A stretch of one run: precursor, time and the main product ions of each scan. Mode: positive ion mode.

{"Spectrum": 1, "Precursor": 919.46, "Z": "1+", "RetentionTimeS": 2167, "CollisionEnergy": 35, "peak_list": {"405.28": 28, "465.23": 133, "533.29": 104, "627.24": 985, "628.31": 29, "695.32": 1000, "696.28": 26, "757.33": 225}}

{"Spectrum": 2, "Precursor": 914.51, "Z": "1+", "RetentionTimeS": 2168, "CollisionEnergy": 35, "peak_list": {"470.83": 480, "476.80": 289, "567.46": 482, "601.53": 351, "615.39": 320, "635.18": 394, "752.57": 445, "854.65": 1000, "878.25": 486, "896.09": 816}}

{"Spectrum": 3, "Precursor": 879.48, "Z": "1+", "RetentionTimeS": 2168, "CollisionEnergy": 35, "peak_list": {"551.41": 488, "555.22": 1000, "569.25": 487, "597.19": 630, "665.52": 518, "707.55": 486, "717.36": 692, "735.20": 585, "781.11": 513, "861.39": 868}}

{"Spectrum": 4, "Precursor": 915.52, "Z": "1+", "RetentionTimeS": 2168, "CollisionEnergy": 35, "peak_list": {"282.23": 533, "405.11": 402, "495.29": 401, "518.20": 1000, "571.43": 526, "739.30": 356, "787.53": 529, "817.31": 667, "883.41": 410, "897.61": 410}}

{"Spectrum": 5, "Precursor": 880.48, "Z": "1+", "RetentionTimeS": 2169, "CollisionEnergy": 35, "peak_list": {"275.27": 133, "331.15": 148, "356.23": 212, "387.27": 110, "468.20": 1000, "468.87": 110, "518.35": 131, "664.07": 117, "794.49": 105, "862.32": 114}}

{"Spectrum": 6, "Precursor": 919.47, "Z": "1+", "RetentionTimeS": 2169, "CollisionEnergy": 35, "peak_list": {"465.19": 139, "533.25": 92, "627.19": 1000, "628.20": 45, "695.26": 679, "696.18": 27, "757.40": 235}}

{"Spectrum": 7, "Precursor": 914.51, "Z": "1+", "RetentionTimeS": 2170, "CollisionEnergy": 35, "peak_list": {"295.59": 754, "468.13": 941, "518.18": 763, "544.30": 821, "555.38": 637, "586.43": 688, "681.38": 1000, "682.76": 738, "751.94": 826, "816.36": 825}}

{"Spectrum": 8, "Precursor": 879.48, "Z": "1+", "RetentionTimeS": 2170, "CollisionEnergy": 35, "peak_list": {"555.33": 589, "570.39": 357, "663.32": 571, "665.27": 535, "703.26": 712, "707.35": 638, "721.53": 371, "765.52": 418, "833.36": 614, "861.32": 1000}}

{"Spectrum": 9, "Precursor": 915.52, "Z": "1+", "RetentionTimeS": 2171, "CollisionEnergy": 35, "peak_list": {"510.82": 933, "518.43": 384, "543.90": 1000, "651.14": 408, "665.44": 477, "751.31": 489, "753.49": 506, "817.49": 799, "824.07": 415, "883.16": 904}}

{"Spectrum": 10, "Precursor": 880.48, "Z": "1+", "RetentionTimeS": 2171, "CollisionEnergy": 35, "peak_list": {"356.11": 128, "460.90": 78, "468.26": 1000, "514.23": 60, "519.33": 63, "556.45": 56, "666.34": 69, "704.30": 65, "862.41": 176, "863.30": 51}}

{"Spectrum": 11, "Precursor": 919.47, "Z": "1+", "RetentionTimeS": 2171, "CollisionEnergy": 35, "peak_list": {"405.22": 25, "465.16": 141, "533.26": 71, "627.23": 1000, "628.25": 38, "695.29": 600, "696.22": 25, "757.39": 209}}

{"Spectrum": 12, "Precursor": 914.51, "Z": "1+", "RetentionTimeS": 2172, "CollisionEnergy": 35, "peak_list": {"518.35": 637, "681.32": 621, "723.35": 1000, "730.47": 711, "745.24": 500, "752.64": 690, "785.43": 473, "855.08": 737, "878.33": 454, "896.75": 708}}

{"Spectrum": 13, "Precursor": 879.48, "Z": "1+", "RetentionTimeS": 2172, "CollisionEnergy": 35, "peak_list": {"349.36": 360, "513.23": 675, "555.29": 421, "663.13": 412, "703.36": 1000, "781.37": 465, "833.43": 588, "847.23": 741, "861.08": 526, "861.69": 543}}

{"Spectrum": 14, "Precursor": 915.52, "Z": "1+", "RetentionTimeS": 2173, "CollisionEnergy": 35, "peak_list": {"462.56": 538, "496.45": 888, "510.19": 872, "511.24": 556, "636.58": 703, "721.33": 629, "743.46": 680, "753.33": 629, "827.84": 1000, "897.61": 774}}

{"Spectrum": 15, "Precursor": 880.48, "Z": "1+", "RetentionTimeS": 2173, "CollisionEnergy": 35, "peak_list": {"331.22": 149, "356.20": 153, "460.59": 94, "468.27": 1000, "518.98": 65, "555.23": 63, "570.17": 60, "820.21": 64, "834.36": 75, "862.53": 123}}

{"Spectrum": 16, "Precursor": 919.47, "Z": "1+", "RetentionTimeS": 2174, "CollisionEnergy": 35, "peak_list": {"405.17": 27, "465.24": 126, "533.28": 65, "627.24": 1000, "628.26": 29, "695.31": 552, "696.27": 24, "757.37": 200}}

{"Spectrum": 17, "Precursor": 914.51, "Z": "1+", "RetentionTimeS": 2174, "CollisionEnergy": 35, "peak_list": {"303.35": 1000, "405.27": 476, "510.35": 855, "543.22": 587, "568.39": 684, "635.37": 718, "752.26": 680, "856.57": 448, "878.40": 647, "895.62": 454}}

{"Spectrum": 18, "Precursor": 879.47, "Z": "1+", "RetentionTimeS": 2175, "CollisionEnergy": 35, "peak_list": {"551.30": 292, "555.47": 305, "569.18": 305, "597.37": 335, "703.41": 604, "707.43": 337, "717.31": 388, "793.53": 367, "833.27": 288, "861.22": 1000}}

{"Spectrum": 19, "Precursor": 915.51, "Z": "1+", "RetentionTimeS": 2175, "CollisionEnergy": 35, "peak_list": {"349.11": 521, "510.26": 782, "511.25": 768, "567.12": 732, "623.37": 401, "636.33": 513, "727.33": 401, "827.60": 808, "849.91": 438, "897.43": 1000}}

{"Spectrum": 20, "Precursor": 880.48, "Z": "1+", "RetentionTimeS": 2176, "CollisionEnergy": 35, "peak_list": {"331.22": 100, "356.28": 144, "460.30": 123, "468.23": 1000, "555.36": 237, "708.30": 143, "736.43": 95, "834.42": 102, "862.39": 198, "863.22": 145}}

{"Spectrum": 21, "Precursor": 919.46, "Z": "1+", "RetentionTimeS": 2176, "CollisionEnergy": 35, "peak_list": {"405.27": 26, "465.19": 136, "533.22": 73, "627.23": 1000, "628.26": 25, "695.30": 528, "757.39": 210}}

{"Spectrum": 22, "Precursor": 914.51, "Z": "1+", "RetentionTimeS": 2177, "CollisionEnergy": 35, "peak_list": {"510.20": 691, "568.42": 485, "570.64": 434, "575.38": 586, "784.42": 500, "816.40": 511, "854.45": 1000, "856.16": 609, "878.08": 493, "896.46": 607}}

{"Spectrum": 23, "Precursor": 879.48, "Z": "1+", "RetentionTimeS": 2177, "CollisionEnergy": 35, "peak_list": {"551.39": 354, "703.34": 954, "706.32": 695, "707.45": 1000, "717.48": 431, "735.30": 383, "781.26": 441, "793.35": 404, "833.39": 364, "861.41": 774}}

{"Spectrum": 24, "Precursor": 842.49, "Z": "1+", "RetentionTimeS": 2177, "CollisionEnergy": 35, "peak_list": {"321.22": 112, "489.25": 42, "514.79": 66, "515.41": 103, "611.43": 47, "629.30": 58, "645.31": 50, "764.29": 47, "806.28": 218, "824.33": 1000}}

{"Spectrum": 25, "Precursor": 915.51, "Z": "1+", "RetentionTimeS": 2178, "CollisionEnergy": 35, "peak_list": {"316.29": 112, "349.39": 174, "449.30": 117, "510.63": 1000, "511.33": 606, "517.18": 122, "738.88": 146, "797.26": 143, "833.46": 116, "897.42": 190}}

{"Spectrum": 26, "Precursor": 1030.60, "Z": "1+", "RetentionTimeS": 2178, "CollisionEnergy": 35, "peak_list": {"479.23": 175, "706.87": 425, "834.33": 566, "846.24": 1000, "874.62": 286, "883.23": 585, "998.93": 408, "1012.19": 439, "1013.06": 617}}

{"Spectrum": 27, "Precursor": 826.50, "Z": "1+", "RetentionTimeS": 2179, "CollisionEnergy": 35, "peak_list": {"531.37": 543, "555.61": 552, "645.30": 1000, "695.88": 930, "735.40": 543, "738.39": 922, "744.82": 811, "752.31": 954, "763.19": 582, "767.17": 537}}

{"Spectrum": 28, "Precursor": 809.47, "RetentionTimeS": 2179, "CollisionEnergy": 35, "peak_list": {"565.23": 244, "607.55": 173, "664.84": 197, "678.71": 439, "679.41": 344, "697.39": 200, "721.57": 230, "735.32": 874, "749.35": 169, "791.45": 1000}}

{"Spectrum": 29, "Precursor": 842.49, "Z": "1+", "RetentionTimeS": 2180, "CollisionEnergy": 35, "peak_list": {"265.16": 76, "321.30": 167, "489.20": 76, "514.08": 82, "515.37": 126, "609.27": 66, "611.29": 89, "627.44": 75, "806.38": 168, "824.36": 1000}}

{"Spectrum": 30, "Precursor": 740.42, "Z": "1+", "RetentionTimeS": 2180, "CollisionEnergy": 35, "peak_list": {"309.26": 503, "474.56": 225, "500.11": 204, "542.24": 319, "598.49": 231, "599.35": 214, "626.52": 371, "642.74": 306, "704.58": 277, "722.48": 1000}}

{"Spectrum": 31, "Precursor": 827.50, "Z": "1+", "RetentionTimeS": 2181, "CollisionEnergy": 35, "peak_list": {"503.29": 343, "505.25": 316, "533.23": 391, "567.15": 529, "695.83": 901, "697.00": 484, "729.21": 702, "743.63": 397, "752.86": 1000, "764.16": 634}}

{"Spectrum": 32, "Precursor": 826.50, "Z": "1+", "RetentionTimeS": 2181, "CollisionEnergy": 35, "peak_list": {"554.95": 218, "569.76": 161, "645.44": 233, "695.28": 414, "696.13": 516, "743.59": 167, "751.46": 234, "752.65": 1000, "808.47": 240, "809.33": 228}}

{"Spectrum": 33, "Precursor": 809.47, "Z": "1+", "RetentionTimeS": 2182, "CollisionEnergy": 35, "peak_list": {"468.65": 260, "565.35": 361, "647.41": 179, "664.83": 218, "679.00": 643, "721.14": 239, "735.35": 639, "749.41": 240, "786.68": 271, "791.31": 1000}}

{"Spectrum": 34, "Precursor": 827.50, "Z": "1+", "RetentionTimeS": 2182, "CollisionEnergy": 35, "peak_list": {"424.00": 639, "695.88": 511, "729.37": 579, "743.48": 706, "744.82": 481, "753.05": 1000, "795.42": 656, "798.29": 368, "804.91": 720, "809.41": 891}}

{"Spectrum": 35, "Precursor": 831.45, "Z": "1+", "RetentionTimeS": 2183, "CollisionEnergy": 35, "peak_list": {"377.28": 26, "469.16": 52, "533.22": 644, "539.25": 1000, "540.30": 23, "605.15": 21, "669.37": 27, "761.38": 72, "813.38": 23}}

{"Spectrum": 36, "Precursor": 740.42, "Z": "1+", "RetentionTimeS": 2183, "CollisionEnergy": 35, "peak_list": {"457.78": 342, "536.77": 226, "596.86": 238, "599.44": 564, "611.45": 292, "628.65": 1000, "639.28": 433, "705.72": 312, "721.92": 288, "722.85": 212}}

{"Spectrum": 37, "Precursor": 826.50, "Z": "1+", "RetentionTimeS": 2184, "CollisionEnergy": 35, "peak_list": {"611.01": 394, "682.13": 1000, "687.13": 562, "696.16": 616, "744.62": 605, "751.21": 308, "752.16": 908, "753.15": 342, "804.29": 324, "808.34": 654}}

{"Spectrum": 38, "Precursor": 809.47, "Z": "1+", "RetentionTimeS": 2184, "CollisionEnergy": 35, "peak_list": {"465.19": 115, "537.24": 107, "567.24": 168, "665.03": 219, "678.94": 576, "735.55": 1000, "749.26": 214, "763.29": 162, "780.33": 158, "791.27": 851}}

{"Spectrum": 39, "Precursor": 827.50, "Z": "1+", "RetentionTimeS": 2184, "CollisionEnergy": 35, "peak_list": {"424.04": 572, "533.43": 453, "688.45": 383, "696.70": 675, "729.31": 714, "743.29": 478, "752.78": 1000, "786.74": 403, "795.07": 422, "808.55": 527}}

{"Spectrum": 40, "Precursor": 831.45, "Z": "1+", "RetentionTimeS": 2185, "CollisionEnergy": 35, "peak_list": {"469.12": 42, "533.24": 545, "539.24": 1000, "540.35": 25, "605.31": 37, "669.37": 40, "761.33": 59}}

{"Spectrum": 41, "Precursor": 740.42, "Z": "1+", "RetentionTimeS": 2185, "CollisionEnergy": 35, "peak_list": {"298.19": 167, "478.95": 181, "500.23": 323, "599.51": 240, "609.70": 222, "626.21": 354, "628.50": 1000, "718.23": 200, "722.47": 311, "729.23": 221}}

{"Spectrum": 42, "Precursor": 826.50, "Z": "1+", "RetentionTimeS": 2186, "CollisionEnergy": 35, "peak_list": {"680.90": 270, "695.49": 1000, "744.03": 310, "751.44": 372, "752.60": 535, "803.75": 353, "804.50": 458, "807.58": 335, "808.47": 517, "809.31": 387}}

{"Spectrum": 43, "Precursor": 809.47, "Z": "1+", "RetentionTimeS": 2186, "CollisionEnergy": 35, "peak_list": {"468.59": 296, "585.64": 142, "647.17": 149, "664.87": 317, "678.73": 520, "721.60": 157, "735.28": 585, "749.33": 272, "790.45": 173, "791.33": 1000}}

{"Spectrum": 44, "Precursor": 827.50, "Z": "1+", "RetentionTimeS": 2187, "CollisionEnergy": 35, "peak_list": {"505.28": 732, "535.25": 484, "696.18": 673, "729.44": 413, "738.58": 597, "743.20": 861, "753.10": 1000, "795.00": 409, "809.56": 900, "810.94": 363}}

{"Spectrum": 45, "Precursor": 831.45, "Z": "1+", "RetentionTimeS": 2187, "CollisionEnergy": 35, "peak_list": {"321.28": 21, "377.16": 27, "469.22": 56, "533.29": 594, "534.26": 35, "539.16": 1000, "540.12": 30, "669.33": 34, "761.44": 67, "813.49": 22}}

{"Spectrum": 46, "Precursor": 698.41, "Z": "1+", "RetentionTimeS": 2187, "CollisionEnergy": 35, "peak_list": {"208.01": 352, "229.09": 450, "537.24": 409, "552.16": 282, "566.46": 495, "593.64": 251, "603.36": 399, "629.61": 777, "671.44": 285, "680.54": 1000}}

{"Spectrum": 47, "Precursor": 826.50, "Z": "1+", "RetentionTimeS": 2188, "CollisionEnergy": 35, "peak_list": {"396.13": 122, "611.37": 237, "672.34": 121, "695.68": 476, "738.27": 339, "752.29": 1000, "752.92": 188, "794.22": 125, "803.97": 141, "808.61": 182}}

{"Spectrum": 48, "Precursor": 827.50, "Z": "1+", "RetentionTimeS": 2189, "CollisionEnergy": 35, "peak_list": {"503.32": 244, "505.28": 350, "563.17": 236, "696.44": 565, "729.45": 237, "738.83": 269, "743.41": 1000, "752.61": 504, "786.51": 310, "809.54": 807}}

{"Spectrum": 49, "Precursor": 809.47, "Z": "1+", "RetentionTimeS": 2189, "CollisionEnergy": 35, "peak_list": {"356.29": 192, "553.48": 182, "679.00": 833, "721.34": 249, "735.26": 587, "735.90": 390, "749.44": 215, "780.32": 337, "786.75": 168, "791.36": 1000}}

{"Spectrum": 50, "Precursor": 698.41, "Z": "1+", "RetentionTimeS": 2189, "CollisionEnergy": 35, "peak_list": {"274.08": 643, "341.15": 816, "429.29": 392, "460.01": 1000, "476.40": 843, "538.92": 588, "539.90": 392, "554.46": 641, "634.41": 783, "681.40": 548}}

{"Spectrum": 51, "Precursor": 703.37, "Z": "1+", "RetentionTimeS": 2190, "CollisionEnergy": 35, "peak_list": {"259.21": 30, "315.18": 22, "411.14": 1000, "533.24": 824, "541.32": 33}}

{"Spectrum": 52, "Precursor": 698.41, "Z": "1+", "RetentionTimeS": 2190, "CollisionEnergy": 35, "peak_list": {"399.24": 182, "490.90": 492, "532.87": 240, "550.99": 317, "560.12": 438, "586.40": 687, "638.47": 215, "662.11": 276, "670.13": 649, "680.39": 1000}}

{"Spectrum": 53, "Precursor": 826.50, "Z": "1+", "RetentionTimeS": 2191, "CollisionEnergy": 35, "peak_list": {"499.18": 247, "687.47": 319, "695.82": 520, "696.45": 292, "738.21": 553, "743.80": 275, "752.34": 1000, "763.16": 322, "808.61": 467, "810.25": 260}}

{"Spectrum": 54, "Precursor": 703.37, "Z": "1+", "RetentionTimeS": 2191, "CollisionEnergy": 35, "peak_list": {"259.02": 29, "411.13": 1000, "533.23": 765, "541.41": 32}}

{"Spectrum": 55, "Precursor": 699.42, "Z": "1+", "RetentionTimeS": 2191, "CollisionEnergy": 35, "peak_list": {"312.18": 712, "333.25": 976, "454.91": 846, "463.59": 688, "489.36": 537, "535.15": 585, "537.44": 1000, "597.16": 623, "629.52": 548, "681.35": 882}}

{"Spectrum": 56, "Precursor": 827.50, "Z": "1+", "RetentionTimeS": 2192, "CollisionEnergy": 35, "peak_list": {"505.21": 585, "675.32": 285, "696.34": 283, "729.33": 295, "743.33": 732, "752.81": 1000, "764.21": 273, "795.15": 333, "804.60": 314, "809.22": 387}}

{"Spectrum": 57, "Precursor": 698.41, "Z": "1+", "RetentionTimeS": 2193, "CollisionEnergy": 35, "peak_list": {"262.25": 604, "417.32": 257, "451.18": 297, "501.13": 238, "540.35": 533, "563.48": 274, "572.46": 1000, "595.31": 223, "652.74": 746, "681.42": 984}}

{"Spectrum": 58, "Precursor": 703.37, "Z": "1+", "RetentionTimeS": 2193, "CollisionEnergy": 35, "peak_list": {"259.14": 23, "315.18": 21, "411.13": 1000, "533.27": 777, "534.25": 25, "541.43": 37}}

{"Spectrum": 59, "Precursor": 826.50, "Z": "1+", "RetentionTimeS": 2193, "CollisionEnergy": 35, "peak_list": {"611.33": 188, "664.14": 152, "695.81": 907, "698.25": 269, "752.52": 982, "763.35": 1000, "785.32": 148, "786.13": 194, "803.34": 146, "808.54": 390}}

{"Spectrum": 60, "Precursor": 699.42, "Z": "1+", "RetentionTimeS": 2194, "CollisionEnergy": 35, "peak_list": {"305.45": 774, "314.37": 880, "369.15": 505, "375.13": 570, "379.09": 558, "453.59": 500, "667.47": 1000, "669.40": 450, "680.32": 970, "681.52": 394}}

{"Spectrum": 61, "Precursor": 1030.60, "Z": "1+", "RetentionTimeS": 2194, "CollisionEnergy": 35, "peak_list": {"666.25": 440, "683.34": 554, "702.45": 508, "782.67": 359, "831.43": 1000, "850.49": 419, "853.72": 248, "918.46": 601, "998.34": 413, "1013.61": 574}}

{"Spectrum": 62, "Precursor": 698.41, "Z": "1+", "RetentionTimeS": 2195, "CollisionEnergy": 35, "peak_list": {"332.34": 604, "359.99": 335, "414.91": 362, "482.48": 357, "545.48": 912, "595.71": 267, "627.14": 324, "640.30": 371, "670.16": 666, "681.77": 1000}}

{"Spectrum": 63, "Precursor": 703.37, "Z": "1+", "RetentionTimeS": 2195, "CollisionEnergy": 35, "peak_list": {"259.10": 27, "411.16": 1000, "533.25": 879, "541.33": 30}}

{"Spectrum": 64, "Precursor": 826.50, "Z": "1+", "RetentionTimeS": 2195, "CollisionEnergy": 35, "peak_list": {"499.19": 196, "686.85": 156, "695.54": 415, "696.45": 162, "750.39": 174, "752.21": 1000, "752.89": 719, "763.36": 670, "808.11": 348, "809.17": 434}}

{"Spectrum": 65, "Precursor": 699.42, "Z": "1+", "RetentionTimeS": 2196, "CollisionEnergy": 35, "peak_list": {"417.58": 398, "537.26": 1000, "587.31": 455, "631.58": 242, "639.53": 249, "667.36": 694, "669.72": 811, "671.55": 286, "680.88": 244, "681.96": 475}}

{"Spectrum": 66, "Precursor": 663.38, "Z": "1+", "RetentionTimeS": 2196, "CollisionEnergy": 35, "peak_list": {"349.25": 301, "352.99": 301, "429.17": 313, "465.37": 231, "475.57": 225, "501.15": 477, "514.41": 232, "603.13": 236, "627.33": 350, "645.33": 1000}}

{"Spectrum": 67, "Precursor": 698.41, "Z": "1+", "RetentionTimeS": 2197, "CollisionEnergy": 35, "peak_list": {"317.49": 321, "350.13": 268, "485.87": 260, "525.87": 351, "533.63": 519, "537.49": 378, "609.93": 246, "647.43": 368, "667.58": 240, "680.21": 1000}}

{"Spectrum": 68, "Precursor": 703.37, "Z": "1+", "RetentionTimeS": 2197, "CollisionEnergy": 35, "peak_list": {"259.11": 40, "411.12": 1000, "533.19": 841, "541.33": 46}}

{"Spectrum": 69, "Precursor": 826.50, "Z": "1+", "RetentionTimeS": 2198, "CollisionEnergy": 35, "peak_list": {"664.33": 286, "695.01": 558, "695.74": 497, "696.39": 343, "738.42": 404, "752.27": 1000, "753.08": 646, "763.24": 783, "808.40": 369, "811.01": 351}}

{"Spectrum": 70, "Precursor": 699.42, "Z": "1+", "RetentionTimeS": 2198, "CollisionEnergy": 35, "peak_list": {"227.24": 245, "279.27": 269, "360.34": 1000, "519.33": 294, "537.40": 868, "587.32": 369, "588.30": 262, "637.31": 311, "641.00": 358, "664.34": 424}}

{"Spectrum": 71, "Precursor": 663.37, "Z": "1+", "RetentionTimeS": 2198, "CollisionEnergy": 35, "peak_list": {"275.33": 192, "281.48": 277, "293.15": 391, "451.14": 388, "475.45": 638, "533.41": 187, "543.50": 245, "627.26": 293, "631.06": 217, "645.36": 1000}}

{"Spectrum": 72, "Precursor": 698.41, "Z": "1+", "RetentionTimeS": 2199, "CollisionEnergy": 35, "peak_list": {"303.06": 862, "344.96": 270, "451.47": 446, "536.54": 285, "537.44": 641, "597.61": 192, "647.89": 241, "679.49": 371, "680.45": 1000, "681.35": 286}}

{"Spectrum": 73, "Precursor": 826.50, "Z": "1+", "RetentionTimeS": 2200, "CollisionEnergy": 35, "peak_list": {"499.18": 203, "738.05": 209, "744.34": 345, "752.35": 1000, "753.20": 214, "763.26": 373, "780.67": 187, "794.38": 251, "808.32": 376, "809.35": 286}}

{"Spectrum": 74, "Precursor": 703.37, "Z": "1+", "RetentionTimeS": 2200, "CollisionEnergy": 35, "peak_list": {"259.08": 25, "411.13": 1000, "533.21": 875, "541.21": 61}}

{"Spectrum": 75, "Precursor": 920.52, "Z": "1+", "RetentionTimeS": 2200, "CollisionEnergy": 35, "peak_list": {"539.30": 230, "627.24": 1000, "628.30": 427, "657.13": 117, "695.29": 656, "696.33": 380, "723.31": 651, "757.31": 258, "885.23": 203, "901.71": 121}}

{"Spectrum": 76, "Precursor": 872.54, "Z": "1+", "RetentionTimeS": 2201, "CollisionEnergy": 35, "peak_list": {"468.32": 216, "533.41": 311, "565.97": 301, "677.35": 169, "686.56": 201, "710.43": 139, "718.04": 195, "724.41": 154, "822.16": 654, "854.38": 1000}}

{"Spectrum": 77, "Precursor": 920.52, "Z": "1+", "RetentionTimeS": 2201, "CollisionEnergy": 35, "peak_list": {"539.08": 154, "627.23": 1000, "628.20": 392, "695.31": 664, "696.32": 313, "697.28": 183, "723.24": 932, "757.32": 235, "859.51": 194, "885.01": 305}}

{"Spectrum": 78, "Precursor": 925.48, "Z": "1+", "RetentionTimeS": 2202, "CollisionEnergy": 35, "peak_list": {"473.23": 142, "611.22": 182, "665.33": 99, "669.25": 140, "681.38": 69, "695.33": 1000, "697.36": 133, "753.33": 234, "877.44": 68, "907.30": 109}}

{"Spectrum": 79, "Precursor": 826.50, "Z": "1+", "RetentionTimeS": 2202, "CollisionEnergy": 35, "peak_list": {"484.29": 341, "681.47": 401, "695.84": 716, "752.62": 1000, "762.92": 368, "772.35": 284, "794.66": 352, "808.09": 820, "808.89": 735, "817.61": 291}}

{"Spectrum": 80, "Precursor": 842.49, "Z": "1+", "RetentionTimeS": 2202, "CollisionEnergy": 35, "peak_list": {"321.42": 215, "533.12": 219, "627.40": 276, "645.36": 429, "759.83": 238, "779.34": 208, "795.40": 244, "806.46": 204, "824.37": 1000, "825.99": 268}}

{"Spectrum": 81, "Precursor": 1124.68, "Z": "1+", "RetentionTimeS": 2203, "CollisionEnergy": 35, "peak_list": {"994.57": 54, "995.57": 70, "1037.63": 26, "1038.60": 39, "1065.55": 641, "1066.60": 1000, "1095.63": 23, "1096.70": 40, "1105.61": 146, "1106.63": 258}}

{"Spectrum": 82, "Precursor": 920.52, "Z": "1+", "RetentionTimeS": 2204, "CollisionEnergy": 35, "peak_list": {"539.37": 285, "627.22": 1000, "628.29": 435, "695.35": 589, "696.37": 339, "697.35": 196, "723.41": 750, "757.48": 161, "885.13": 180, "902.38": 320}}

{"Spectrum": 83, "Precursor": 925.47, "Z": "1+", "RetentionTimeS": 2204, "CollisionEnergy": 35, "peak_list": {"357.20": 91, "473.12": 127, "579.40": 89, "611.23": 181, "665.28": 111, "669.31": 163, "695.33": 1000, "697.26": 126, "753.31": 275, "907.61": 75}}

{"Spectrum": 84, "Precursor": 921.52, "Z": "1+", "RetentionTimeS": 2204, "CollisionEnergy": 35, "peak_list": {"535.34": 86, "627.25": 677, "628.28": 86, "629.18": 83, "697.31": 1000, "759.57": 156, "863.51": 91, "875.50": 72, "889.43": 117, "903.23": 83}}

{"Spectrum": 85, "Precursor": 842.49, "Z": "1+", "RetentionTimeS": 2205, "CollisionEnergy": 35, "peak_list": {"367.21": 304, "471.49": 373, "551.14": 545, "555.52": 257, "627.47": 640, "711.10": 370, "768.05": 202, "810.13": 204, "819.74": 391, "824.26": 1000}}

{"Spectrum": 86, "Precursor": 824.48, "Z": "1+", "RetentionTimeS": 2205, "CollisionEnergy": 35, "peak_list": {"695.74": 422, "696.47": 233, "738.24": 490, "743.14": 331, "743.94": 251, "752.26": 1000, "763.24": 346, "803.49": 304, "804.37": 223, "808.40": 617}}

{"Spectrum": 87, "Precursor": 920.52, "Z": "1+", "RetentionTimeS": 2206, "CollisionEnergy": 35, "peak_list": {"533.49": 166, "539.14": 200, "627.32": 1000, "628.29": 179, "695.33": 648, "696.34": 282, "697.36": 237, "723.36": 694, "757.37": 214, "758.43": 207}}

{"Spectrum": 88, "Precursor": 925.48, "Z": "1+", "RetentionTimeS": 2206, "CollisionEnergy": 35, "peak_list": {"385.11": 71, "473.17": 114, "611.25": 146, "651.34": 68, "665.42": 76, "669.19": 161, "695.33": 1000, "697.31": 108, "753.25": 280, "907.42": 113}}

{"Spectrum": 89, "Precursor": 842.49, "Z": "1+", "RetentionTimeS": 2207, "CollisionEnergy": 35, "peak_list": {"335.54": 317, "471.13": 410, "488.41": 279, "515.24": 377, "533.29": 350, "627.31": 501, "697.38": 357, "743.13": 290, "767.96": 420, "824.22": 1000}}

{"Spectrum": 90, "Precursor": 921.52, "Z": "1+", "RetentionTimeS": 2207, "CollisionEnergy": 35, "peak_list": {"465.23": 84, "535.34": 66, "627.16": 871, "628.28": 68, "697.28": 1000, "698.20": 62, "759.36": 219, "851.29": 75, "863.45": 141, "903.33": 36}}

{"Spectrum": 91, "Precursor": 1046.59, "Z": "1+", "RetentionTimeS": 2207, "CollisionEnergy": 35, "peak_list": {"682.73": 576, "702.20": 894, "727.50": 1000, "842.37": 536, "860.31": 357, "914.48": 516, "997.86": 417, "1028.64": 359}}

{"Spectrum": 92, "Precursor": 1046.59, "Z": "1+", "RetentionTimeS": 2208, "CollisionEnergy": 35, "peak_list": {"505.42": 130, "592.39": 276, "597.29": 387, "702.92": 156, "704.63": 232, "716.32": 172, "789.54": 215, "870.54": 189, "884.13": 285, "965.88": 1000}}

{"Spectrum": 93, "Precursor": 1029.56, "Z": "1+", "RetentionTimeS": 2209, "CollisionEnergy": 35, "peak_list": {"593.18": 796, "673.38": 356, "703.36": 1000, "736.39": 325, "744.65": 299, "813.47": 539, "866.85": 368, "875.40": 473, "882.60": 594, "969.82": 307}}

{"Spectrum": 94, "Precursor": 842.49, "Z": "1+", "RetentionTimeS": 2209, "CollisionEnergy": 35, "peak_list": {"471.45": 474, "567.35": 362, "584.91": 264, "627.47": 314, "679.78": 286, "689.55": 412, "779.37": 245, "780.23": 374, "783.79": 250, "824.40": 1000}}

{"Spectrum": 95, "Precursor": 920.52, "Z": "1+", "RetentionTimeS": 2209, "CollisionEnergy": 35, "peak_list": {"534.65": 174, "535.39": 129, "627.27": 1000, "628.26": 190, "696.32": 146, "697.39": 855, "723.20": 200, "759.29": 126, "860.61": 140, "902.29": 110}}

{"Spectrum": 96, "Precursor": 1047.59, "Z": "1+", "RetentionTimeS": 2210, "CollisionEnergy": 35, "peak_list": {"534.10": 397, "669.12": 316, "712.69": 414, "804.26": 874, "817.34": 334, "820.96": 562, "830.27": 593, "935.84": 453, "998.21": 299, "1029.43": 1000}}

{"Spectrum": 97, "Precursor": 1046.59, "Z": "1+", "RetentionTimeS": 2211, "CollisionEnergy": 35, "peak_list": {"537.30": 542, "674.31": 1000, "715.11": 182, "722.61": 370, "754.25": 437, "768.33": 357, "944.77": 304, "1000.27": 264, "1028.94": 346, "1029.80": 383}}

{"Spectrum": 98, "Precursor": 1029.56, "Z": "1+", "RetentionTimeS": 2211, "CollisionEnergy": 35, "peak_list": {"581.17": 1000, "685.55": 185, "703.57": 519, "743.35": 901, "913.88": 904, "1012.23": 284}}

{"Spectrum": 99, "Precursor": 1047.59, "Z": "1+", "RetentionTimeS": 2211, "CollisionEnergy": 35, "peak_list": {"639.22": 644, "680.40": 336, "755.28": 336, "777.56": 393, "798.12": 513, "885.48": 1000, "900.66": 416, "931.88": 374, "949.74": 506, "1029.32": 702}}

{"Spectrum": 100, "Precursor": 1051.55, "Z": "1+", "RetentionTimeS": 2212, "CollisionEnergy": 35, "peak_list": {"547.28": 269, "685.12": 295, "695.36": 466, "754.23": 384, "769.24": 669, "837.33": 371, "879.40": 1000, "965.38": 293, "1019.53": 323, "1033.48": 696}}

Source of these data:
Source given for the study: Arabidopsis thaliana
MS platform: LTQ-FT (Thermo Fisher Scientific)
Sample: tissue: leaf; isolate: KDRI2022_SE20_AT0001; genotype: wild-type; organism: Arabidopsis thaliana
Title: Arabidopsis thaliana leaf metabolite analysis for a software test
